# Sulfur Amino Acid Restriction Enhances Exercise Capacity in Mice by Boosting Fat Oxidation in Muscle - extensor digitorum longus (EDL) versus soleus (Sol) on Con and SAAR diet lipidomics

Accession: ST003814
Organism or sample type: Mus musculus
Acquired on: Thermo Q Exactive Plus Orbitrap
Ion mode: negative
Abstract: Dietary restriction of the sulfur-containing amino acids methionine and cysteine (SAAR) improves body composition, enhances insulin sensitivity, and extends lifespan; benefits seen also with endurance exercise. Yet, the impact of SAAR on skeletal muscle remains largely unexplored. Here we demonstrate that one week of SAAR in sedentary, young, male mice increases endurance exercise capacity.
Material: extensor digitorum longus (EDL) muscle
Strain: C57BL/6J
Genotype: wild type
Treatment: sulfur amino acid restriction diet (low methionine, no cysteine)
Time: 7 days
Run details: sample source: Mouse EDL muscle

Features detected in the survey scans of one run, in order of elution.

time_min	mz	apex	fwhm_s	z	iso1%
6.69	573.328	6.1e5	26	-	-
6.69	485.276	6.1e5	28	-	-
6.69	649.308	5.9e5	26	-	-
6.69	705.371	5.9e5	22	-	-
6.69	383.208	5.9e5	36	-	-
6.69	515.248	5.8e5	26	-	-
6.69	243.124	5.7e5	18	-	-
6.69	635.291	5.7e5	25	-	-
6.69	793.423	5.7e5	15	-	-
6.69	771.361	5.6e5	19	-	-
6.69	527.285	5.6e5	15	-	-
6.69	793.386	5.5e5	21	-	-
6.69	719.386	5.4e5	19	-	-
6.69	381.192	5.3e5	36	-	-
6.69	387.204	5.2e5	6	-	-
6.69	677.375	5.1e5	21	-	-
6.69	538.250	5.0e5	10	-	-
6.69	751.412	4.9e5	17	-	-
6.69	461.276	4.8e5	21	-	-
6.69	541.224	4.7e5	6	-	-
6.69	571.272	4.6e5	14	-	-
6.69	761.397	4.5e5	10	-	-
6.69	439.234	4.5e5	26	-	-
6.71	755.406	1.1e6	15	1	44
6.71	554.246	1.1e6	14	-	-
6.71	515.286	1.0e6	19	-	-
6.71	739.375	1.0e6	19	-	-
6.71	589.286	9.9e5	19	-	-
6.71	661.344	9.2e5	18	-	-
6.71	367.213	8.9e5	58	-	-
6.71	643.311	8.4e5	17	-	-
6.71	679.318	8.3e5	22	-	-
6.71	735.381	8.1e5	19	-	-
6.71	503.287	8.0e5	28	-	-
6.71	639.283	7.8e5	14	1	53
6.71	735.343	7.7e5	18	-	-
6.71	301.166	7.6e5	14	-	-
6.71	587.306	7.6e5	22	-	-
6.71	523.233	7.5e5	26	-	-
6.71	723.380	7.2e5	22	-	-
6.71	513.269	7.1e5	19	-	-
6.71	719.349	6.9e5	22	-	-
6.71	721.401	6.6e5	18	-	-
6.71	427.270	6.4e5	36	-	-
6.71	645.311	6.2e5	19	-	-
6.71	577.322	5.6e5	28	-	-
6.71	749.396	5.4e5	15	-	-
6.71	529.301	5.4e5	32	-	-
6.71	675.360	5.2e5	17	-	-
6.71	437.195	5.1e5	10	-	-
6.71	499.254	5.0e5	25	-	-
6.71	652.326	4.9e5	33	-	-
6.71	483.260	4.7e5	17	-	-
6.71	594.278	4.6e5	14	-	-
6.71	739.411	4.6e5	14	-	-
6.71	497.275	4.3e5	17	-	-
6.71	629.316	4.2e5	11	-	-
6.71	531.316	4.2e5	18	-	-
6.73	589.323	1.2e6	21	-	-
6.73	663.323	1.1e6	18	1	35
6.73	677.339	1.0e6	19	1	45
6.73	811.434	1.0e6	18	-	-
6.73	496.204	9.7e5	10	-	-
6.73	501.271	9.2e5	26	-	-
6.73	737.360	8.6e5	25	1	44
6.73	885.471	7.9e5	15	-	-
6.73	809.418	7.7e5	28	-	-
6.73	605.281	7.5e5	26	-	-
6.73	612.289	6.8e5	21	-	-
6.73	863.402	6.7e5	15	-	-
6.73	647.365	6.7e5	22	-	-
6.73	559.313	6.4e5	26	-	-
6.73	465.190	6.4e5	22	-	-
6.73	413.255	6.4e5	37	-	-
6.73	219.175	6.3e5	12	-	-
6.73	631.333	6.3e5	26	-	-
6.73	579.266	6.3e5	36	-	-
6.73	499.292	6.0e5	29	-	-
6.73	773.373	5.9e5	18	-	-
6.73	957.491	5.6e5	15	-	-
6.73	425.255	5.5e5	25	-	-
6.73	571.311	4.9e5	19	-	-
6.76	789.368	1.1e6	15	1	46
6.76	647.329	9.3e5	22	-	-
6.76	699.337	8.9e5	15	-	-
6.76	721.365	8.8e5	24	-	-
6.76	591.338	8.2e5	22	-	-
6.76	525.212	7.8e5	18	-	-
6.76	825.412	7.4e5	18	-	-
6.76	753.354	6.9e5	17	-	-
6.76	713.316	6.8e5	10	-	-
6.76	811.396	6.7e5	19	-	-
6.76	633.349	6.2e5	18	-	-
6.76	557.296	6.1e5	25	-	-
6.76	610.272	5.6e5	18	-	-
6.76	758.346	5.5e5	10	-	-
6.76	787.353	5.2e5	14	-	-
6.76	867.460	5.0e5	18	-	-
6.76	809.380	4.9e5	18	-	-
6.76	479.240	4.7e5	12	-	-
